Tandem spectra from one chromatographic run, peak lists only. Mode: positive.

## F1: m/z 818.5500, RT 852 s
strong (>30%): 818.5501
medium (5-30%): 180.1050 232.1223 263.1530 279.1870 317.6661 331.2047 403.2525 431.2791 447.2968 557.8710 558.8395 576.8701 578.8651 582.3754 654.5174 665.9238 669.9254 682.0840 687.1520 735.8351 737.4943 746.4762 755.1578 755.4969 761.4933 764.8250 776.7692 782.7338 798.7675 799.0529 799.4485 802.3206 815.1852 816.0597 816.5788

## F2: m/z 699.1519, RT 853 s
strong (>30%): 117.0909 157.1047 175.1324 233.1768 313.1961 380.2449 380.7432 389.2509 409.2654 409.7626 438.2856 438.7845 447.2912 467.3071 496.3250 496.8292 525.3497 621.4165 696.7960 697.1293 697.4783
medium (5-30%): 186.1212 254.1913 255.1561 351.2178 351.7285 371.2441 387.2344 400.2518 429.2830 445.2792 467.8095 524.8354 563.3716 583.3815 632.9321

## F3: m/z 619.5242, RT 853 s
strong (>30%): 477.9892 540.0059 558.0145 619.5245
medium (5-30%): 125.9902 247.9298 269.9399 287.9467 289.9404 290.9296 323.2537 329.9554 331.9532 333.9489 351.9570 353.9546 373.9643 393.9708 395.9608 413.9732 415.9698 455.9885 457.9816 475.9917 541.0054
weak (<5%): 204.9749 206.9666 245.9372 291.9408 292.9257 309.9490 324.2574 352.9413 354.9427 416.9490 478.9781

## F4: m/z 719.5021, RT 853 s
strong (>30%): 115.0754 117.0877 175.1321 273.1860 331.2295 344.2247 380.2441 389.2484 401.2490 402.2555 435.9502 438.2904 467.3113 489.3310 525.8538 563.3669 576.8690 603.4043 634.4306 667.4509 668.4329 679.4660 716.1445 716.2360 716.4876 716.8065 717.1455 717.4893 717.8047

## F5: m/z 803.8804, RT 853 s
strong (>30%): 803.8788
medium (5-30%): 133.0821 157.1250 186.1177 229.1364 243.8125 299.6853 311.1907 350.2324 351.2238 438.2857 467.8055 482.5424 493.3570 496.8376 505.3278 506.3269 526.3371 575.9100 577.7120 603.4113 661.4482 676.1733 731.1948 750.5036 750.8238 751.1931 755.1646 765.0787 766.2796 779.5027 780.1974 799.8765 800.1826 800.9969 801.8926

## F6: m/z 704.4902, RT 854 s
strong (>30%): 117.0913 175.1343 186.1155 389.2473 409.2679 438.2851 447.2889 467.3041 467.8228 525.3557 545.3731 679.4626 701.4728 701.8055 702.1426
medium (5-30%): 137.1035 157.0975 224.1657 313.1917 379.2281 380.2433 410.2732 445.2828 496.3294 496.8303 563.3746 649.0992 690.9626 702.0571 702.8121 702.9714

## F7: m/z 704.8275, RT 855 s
strong (>30%): 108.0823 117.0927 175.1319 186.1253 233.1774 380.2440 389.2505 390.2520 409.2658 438.2866 447.2920 467.8075 496.3304 505.3346 525.3502 525.8555 554.3766 563.3692 612.9184 621.4016 679.4487 687.1315 701.4673 701.8107 702.1462 702.4724

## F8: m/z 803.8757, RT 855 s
strong (>30%): 803.8762
medium (5-30%): 97.0647 117.0911 124.0792 157.1236 173.0968 175.1314 273.1826 275.1746 313.1804 379.8705 447.2710 489.3084 497.8095 525.3436 533.3505 562.3458 563.3499 681.4308 718.1279 740.1715 746.8300 750.1613 750.5142 762.5284 767.5026 770.8917 785.3478 791.5284 795.5234 796.9127 800.3548 800.5912 801.5411 802.2677

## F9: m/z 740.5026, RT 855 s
strong (>30%): 740.4987
medium (5-30%): 115.0730 117.0899 157.1011 175.1319 176.7978 243.1478 255.1534 273.1922 333.1964 371.2375 446.7787 447.2887 447.7931 460.3116 467.3089 494.0556 525.3452 554.3698 562.3314 682.4587 686.7888 686.9489 687.1344 687.4670 709.4844 710.4240 736.8545 737.2217 737.5004

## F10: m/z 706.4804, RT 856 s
strong (>30%): 706.4792
weak (<5%): 117.0902 157.1225 175.1329 177.1170 195.1565 244.1644 273.1874 332.2174 342.2200 371.2343 380.2432 380.7527 389.2498 409.2685 438.2827 447.2907 467.2985 495.3165 496.3258 505.3354 525.3467 525.8563 563.3719 621.4183 679.4526 703.7110 704.2142

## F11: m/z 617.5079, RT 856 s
strong (>30%): 321.2380 540.0029 558.0118 617.5095
medium (5-30%): 168.9714 221.1336 224.0554 227.9827 232.9205 269.9405 271.1157 289.9409 290.9256 291.9421 322.2397 323.2561 331.9503 351.9532 393.9691 413.9729 415.9632 417.2599 438.2859 455.9831 457.9868 475.9881 477.9941 508.2317 557.9601 615.4183 615.4873
weak (<5%): 185.0340 185.9508 324.2793 333.2472 353.2369

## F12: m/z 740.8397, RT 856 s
strong (>30%): 740.8354
medium (5-30%): 117.0913 175.1323 215.1454 373.2213 402.2826 430.2766 438.2757 496.3208 525.3576 554.8945 627.6186 679.4586 686.7982 686.9539 687.1318 687.4645 687.8349 695.4144 703.4702 720.8219 721.1644 729.6668 735.2307 737.2562 737.4946 738.5093 739.2372
weak (<5%): 708.4645

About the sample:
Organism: Homo sapiens
Mass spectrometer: maXis
Method: aqueous extract, maXis
Material: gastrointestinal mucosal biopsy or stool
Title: Human dataset
Accession: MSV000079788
